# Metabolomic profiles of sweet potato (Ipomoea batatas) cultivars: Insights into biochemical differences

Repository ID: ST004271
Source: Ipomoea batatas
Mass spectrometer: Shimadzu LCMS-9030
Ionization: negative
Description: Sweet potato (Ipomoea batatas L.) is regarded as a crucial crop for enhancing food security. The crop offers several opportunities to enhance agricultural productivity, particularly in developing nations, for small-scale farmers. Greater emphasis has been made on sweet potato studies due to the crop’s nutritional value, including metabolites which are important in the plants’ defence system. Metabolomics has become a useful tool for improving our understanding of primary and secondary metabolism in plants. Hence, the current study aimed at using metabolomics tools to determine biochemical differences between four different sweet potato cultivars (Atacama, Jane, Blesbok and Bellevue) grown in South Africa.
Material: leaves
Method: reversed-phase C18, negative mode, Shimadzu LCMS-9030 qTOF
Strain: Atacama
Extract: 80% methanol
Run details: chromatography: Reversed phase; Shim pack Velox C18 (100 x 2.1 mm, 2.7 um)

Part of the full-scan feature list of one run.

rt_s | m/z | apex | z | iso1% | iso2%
430 | 483.8994 | 1.7e3 | - | - | -
430 | 599.1937 | 9.7e2 | - | - | -
431 | 582.8910 | 1.2e3 | - | - | -
431 | 484.1524 | 1.2e3 | - | - | -
431 | 582.7376 | 1.1e3 | - | - | -
431 | 481.1987 | 3.4e3 | - | - | -
431 | 540.3321 | 1.8e3 | 1 | 50 | -
431 | 484.8711 | 1.7e3 | - | - | -
431 | 484.4128 | 1.1e3 | - | - | -
431 | 484.0132 | 1.0e3 | - | - | -
431 | 815.5011 | 2.9e3 | - | - | -
431 | 581.9024 | 1.4e3 | 2 | 107 | -
431 | 650.2858 | 1.9e3 | - | - | -
431 | 601.2162 | 1.6e3 | - | - | -
431 | 541.2296 | 1.2e3 | - | - | -
431 | 553.3164 | 1.1e3 | - | - | -
431 | 582.1269 | 1.0e3 | - | - | -
431 | 619.2490 | 1.5e3 | 1 | 34 | -
431 | 603.2318 | 1.3e3 | 1 | 39 | -
432 | 483.9890 | 1.3e3 | - | - | -
432 | 582.0187 | 1.1e3 | - | - | -
432 | 483.4374 | 1.1e3 | - | - | -
432 | 615.2932 | 1.7e3 | - | - | -
432 | 578.1967 | 1.5e3 | - | - | -
432 | 433.3460 | 1.5e3 | - | - | -
432 | 665.2933 | 1.3e3 | - | - | -
432 | 484.0907 | 1.1e3 | 3 | 118 | -
432 | 136.8914 | 1.0e3 | - | - | -
432 | 481.8043 | 2.2e3 | 3 | 56 | -
432 | 581.0947 | 2.0e3 | - | - | -
432 | 379.1912 | 1.8e3 | - | - | -
432 | 337.2055 | 1.6e3 | - | - | -
432 | 833.5115 | 1.3e3 | - | - | -
432 | 608.1391 | 1.1e3 | - | - | -
432 | 583.4304 | 1.1e3 | - | - | -
432 | 649.2893 | 3.9e3 | - | - | -
432 | 410.2401 | 2.4e3 | 1 | 22 | -
433 | 647.2311 | 3.2e3 | 1 | 46 | 23
433 | 134.8944 | 2.5e3 | - | - | -
433 | 816.5042 | 1.7e3 | - | - | -
433 | 481.7317 | 1.1e3 | - | - | -
433 | 481.6256 | 1.6e3 | - | - | -
433 | 583.0931 | 1.1e3 | - | - | -
433 | 379.2860 | 1.0e3 | - | - | -
433 | 379.1975 | 1.6e3 | - | - | -
433 | 843.5309 | 1.2e3 | - | - | -
433 | 581.7994 | 1.1e3 | - | - | -
433 | 582.1505 | 3.2e3 | - | - | -
433 | 481.1828 | 1.2e3 | - | - | -
434 | 549.3116 | 4.3e3 | - | - | -
434 | 951.5015 | 4.2e3 | - | - | -
434 | 481.9070 | 1.5e3 | - | - | -
434 | 582.1214 | 2.5e3 | - | - | -
434 | 882.5004 | 2.2e3 | 1 | 39 | -
434 | 255.1776 | 2.2e3 | - | - | -
434 | 855.4825 | 1.6e3 | 1 | 47 | -
434 | 446.9997 | 1.0e3 | - | - | -
434 | 449.7571 | 2.1e3 | - | - | -
434 | 449.7415 | 1.7e3 | - | - | -
435 | 484.7358 | 1.8e3 | - | - | -
435 | 446.2037 | 1.3e3 | - | - | -
435 | 445.6757 | 1.2e3 | - | - | -
435 | 480.3029 | 1.7e3 | - | - | -
435 | 446.1705 | 1.2e3 | - | - | -
435 | 952.5043 | 2.1e3 | - | - | -
435 | 447.0792 | 1.8e3 | - | - | -
435 | 446.9679 | 1.4e3 | - | - | -
435 | 484.8489 | 9.8e2 | - | - | -
436 | 449.1193 | 3.7e3 | - | - | -
436 | 445.8250 | 1.9e3 | - | - | -
436 | 445.7310 | 1.4e3 | - | - | -
436 | 581.3762 | 1.4e3 | - | - | -
436 | 446.8180 | 1.3e3 | - | - | -
436 | 448.4878 | 1.2e3 | - | - | -
436 | 445.6078 | 1.9e3 | - | - | -
436 | 894.5008 | 1.4e3 | - | - | -
436 | 948.4250 | 1.2e3 | 1 | 61 | -
436 | 647.1048 | 1.0e3 | 1 | 61 | -
436 | 995.5662 | 3.1e3 | 1 | 61 | 22
436 | 612.0901 | 1.9e3 | - | - | -
436 | 445.8512 | 1.6e3 | - | - | -
436 | 444.5906 | 1.2e3 | - | - | -
436 | 550.1829 | 3.6e3 | - | - | -
436 | 898.5220 | 3.4e3 | - | - | -
436 | 601.1872 | 1.3e3 | - | - | -
437 | 449.6617 | 3.4e3 | 1 | 33 | -
437 | 991.4128 | 1.6e3 | - | - | -
437 | 445.7888 | 1.6e3 | - | - | -
437 | 444.7052 | 1.3e3 | - | - | -
437 | 616.1682 | 1.3e3 | - | - | -
437 | 281.1773 | 1.2e3 | - | - | -
437 | 446.0636 | 1.2e3 | - | - | -
437 | 443.8608 | 1.1e3 | - | - | -
437 | 548.0972 | 9.6e2 | - | - | -
437 | 449.7155 | 3.0e3 | - | - | -
437 | 448.9151 | 2.3e3 | - | - | -
437 | 990.4367 | 1.6e3 | - | - | -
437 | 446.3916 | 1.6e3 | - | - | -
437 | 450.5647 | 1.4e3 | - | - | -
437 | 444.3134 | 1.4e3 | - | - | -
